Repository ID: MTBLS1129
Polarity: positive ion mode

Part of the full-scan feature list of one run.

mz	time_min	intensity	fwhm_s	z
402.982	0.33	2.0e4	1	-
188.176	0.33	2.0e4	2	-
390.949	0.33	1.8e4	1	-
342.862	0.33	1.8e4	1	-
578.775	0.33	1.8e4	1	-
512.785	0.33	1.7e4	1	-
306.988	0.33	1.7e4	1	-
526.764	0.33	1.6e4	1	-
646.764	0.33	1.6e4	1	-
376.975	0.33	1.6e4	1	-
546.827	0.33	1.6e4	1	-
630.788	0.33	1.6e4	1	-
292.846	0.33	1.5e4	1	-
124.922	0.33	1.4e4	1	-
260.899	0.33	1.0e4	1	-
367.964	0.33	1.0e4	1	-
319.020	0.33	9.6e3	1	-
371.031	0.33	9.2e3	1	-
487.110	0.33	8.7e3	1	-
542.900	0.33	8.4e3	1	-
612.890	0.33	7.3e3	1	-
392.950	0.33	5.0e3	2	-
503.084	0.33	5.0e3	1	-
419.120	0.33	4.5e3	1	-
106.950	0.33	4.3e3	1	-
197.101	0.34	1.1e4	2	-
179.091	0.34	6.5e3	2	-
193.000	0.34	1.2e4	1	-
414.003	0.34	7.6e3	2	-
291.976	0.34	4.9e3	1	-
203.933	0.35	1.2e4	1	-
180.904	0.35	9.2e3	1	-
398.035	0.35	3.8e3	2	-
156.886	0.35	3.7e3	1	-
185.960	0.35	2.0e4	2	-
189.134	0.35	1.6e4	1	-
169.985	0.35	1.5e4	2	-
280.095	0.35	9.3e3	1	-
157.108	0.35	8.8e3	2	-
369.028	0.35	8.5e3	1	-
321.894	0.35	8.4e3	2	-
305.920	0.35	7.3e3	2	-
468.893	0.35	6.9e3	2	-
162.957	0.35	6.2e3	2	-
374.099	0.35	6.1e3	1	-
385.002	0.35	5.9e3	1	-
169.059	0.35	5.7e3	1	-
305.002	0.35	5.3e3	3	-
263.015	0.35	4.8e3	3	-
151.048	0.35	4.5e3	2	-
452.915	0.35	4.2e3	1	-
192.025	0.35	3.2e3	3	-
137.071	0.36	2.1e4	2	-
332.960	0.36	2.0e4	2	-
241.032	0.36	2.0e4	2	-
320.978	0.36	1.6e4	3	-
495.933	0.36	1.6e4	1	-
304.162	0.36	1.3e4	2	1
336.951	0.36	1.2e4	3	-
467.976	0.36	1.1e4	2	-
483.951	0.36	1.0e4	2	-
259.114	0.36	1.0e4	1	-
445.994	0.36	9.2e3	1	-
479.960	0.36	8.6e3	1	-
630.947	0.36	5.8e3	1	-
124.999	0.36	5.6e3	1	-
301.187	0.36	5.6e3	1	-
361.186	0.36	5.0e3	1	-
300.063	0.36	4.8e3	2	-
404.192	0.36	4.6e3	1	-
246.180	0.36	4.5e3	3	-
112.085	0.36	4.4e3	2	-
333.181	0.36	4.3e3	2	-
614.974	0.36	4.3e3	1	-
592.985	0.36	4.1e3	1	-
499.928	0.36	3.7e3	2	-
646.930	0.36	3.6e3	1	-
441.857	0.36	3.6e3	2	-
334.955	0.36	3.4e3	2	-
331.200	0.36	3.4e3	1	-
314.113	0.36	3.3e3	2	-
159.077	0.36	1.9e4	1	-
489.118	0.36	1.9e4	2	1
126.022	0.36	1.3e4	2	-
313.054	0.36	1.2e4	2	-
102.055	0.36	1.1e4	2	-
290.149	0.36	1.1e4	3	-
276.157	0.36	1.0e4	3	-
362.006	0.36	7.2e3	2	-
511.099	0.36	7.2e3	2	-
433.207	0.36	6.6e3	2	-
311.022	0.36	6.1e3	2	-
315.204	0.36	4.5e3	1	-
377.978	0.36	4.5e3	2	-
497.933	0.36	3.6e3	2	-
103.038	0.36	3.3e3	2	-
608.964	0.36	3.1e3	1	-
340.023	0.37	1.5e4	2	-
324.049	0.37	1.1e4	2	-
746.218	0.37	6.1e3	2	-
730.238	0.37	5.4e3	2	1
253.007	0.37	3.1e3	2	-
114.066	0.37	2.1e4	2	-
381.965	0.37	4.4e3	3	-
112.999	0.37	3.8e3	2	-
83.060	0.37	3.7e3	2	-
420.058	0.37	3.5e3	3	-
132.345	0.38	1.4e4	1	-
158.129	0.38	8.2e3	2	-
269.237	0.38	7.5e3	2	-
370.076	0.38	7.1e3	2	-
274.093	0.38	5.8e3	2	-
466.137	0.38	4.8e3	2	-
584.164	0.38	4.0e3	2	-
138.055	0.38	3.9e3	3	-
663.098	0.38	3.6e3	2	-
260.172	0.38	9.5e3	3	-
546.300	0.38	7.4e3	2	-
415.049	0.38	6.2e3	3	-
228.978	0.38	6.2e3	3	-
283.985	0.38	5.9e3	6	-
332.094	0.38	5.3e3	2	-
641.105	0.38	5.2e3	2	-
629.366	0.38	4.9e3	2	1
296.000	0.38	4.1e3	2	-
450.164	0.38	3.7e3	2	-
260.053	0.38	3.3e3	2	-
803.160	0.38	3.2e3	2	-
345.215	0.39	2.1e4	2	1
371.060	0.39	2.0e4	2	-
369.251	0.39	1.6e4	2	1
403.088	0.39	1.4e4	2	1
343.212	0.39	1.1e4	2	1
244.168	0.39	1.0e4	3	-
488.262	0.39	9.4e3	3	1
867.244	0.39	7.6e3	2	-
851.273	0.39	6.6e3	2	-
303.206	0.39	5.5e3	2	-
404.224	0.39	4.9e3	3	-
268.053	0.39	4.7e3	3	-
329.196	0.39	4.4e3	3	-
318.195	0.39	3.9e3	2	-
245.077	0.39	3.4e3	2	-
414.104	0.39	3.1e3	2	-
272.173	0.40	1.8e4	2	-
176.038	0.40	1.8e4	1	-
112.050	0.40	1.7e4	2	-
363.190	0.40	1.6e4	2	-
263.018	0.40	1.5e4	3	-
360.226	0.40	1.5e4	2	-
228.081	0.40	1.3e4	2	-
346.041	0.40	1.1e4	2	-
324.057	0.40	1.1e4	2	-
428.289	0.40	1.0e4	2	1
229.121	0.40	1.0e4	1	-
136.062	0.40	9.7e3	2	-
431.240	0.40	9.2e3	2	-
194.048	0.40	9.1e3	2	-
357.251	0.40	6.1e3	3	-
373.221	0.40	6.1e3	2	-
416.220	0.40	5.8e3	2	-
432.242	0.40	5.7e3	1	-
282.119	0.40	5.3e3	2	-
311.969	0.40	4.7e3	4	-
349.052	0.40	4.5e3	2	-
238.039	0.40	4.5e3	2	-
330.061	0.40	4.3e3	2	-
541.300	0.40	4.2e3	1	-
440.164	0.40	3.8e3	2	-
358.703	0.40	3.5e3	2	-
134.118	0.40	2.0e4	3	1
192.161	0.40	1.1e4	2	-
189.126	0.40	9.2e3	2	-
172.134	0.40	8.3e3	2	-
125.070	0.40	4.6e3	2	-
331.209	0.40	4.1e3	3	-
426.250	0.40	3.9e3	1	-
483.296	0.40	3.4e3	1	-
293.948	0.40	3.3e3	5	-
192.032	0.41	8.7e3	2	-
173.092	0.41	5.1e3	2	-
275.936	0.41	4.6e3	6	-
207.986	0.41	3.4e3	9	-
234.908	0.41	3.2e3	3	-
176.123	0.41	1.3e4	4	-
193.931	0.41	7.5e3	8	-
136.932	0.42	1.8e4	9	-
147.113	0.42	5.7e3	7	-
175.257	0.42	4.1e3	3	-
161.981	0.42	5.7e3	8	1
254.011	0.42	4.0e3	2	-
277.035	0.42	3.2e3	3	-
204.997	0.43	7.7e3	8	-
229.155	0.43	4.9e3	4	-
236.073	0.44	9.6e3	7	-
292.199	0.44	5.1e3	5	1
223.965	0.44	4.2e3	9	-
172.976	0.44	4.0e3	6	-
188.176	0.44	3.2e3	4	-
218.983	0.45	1.1e4	7	-
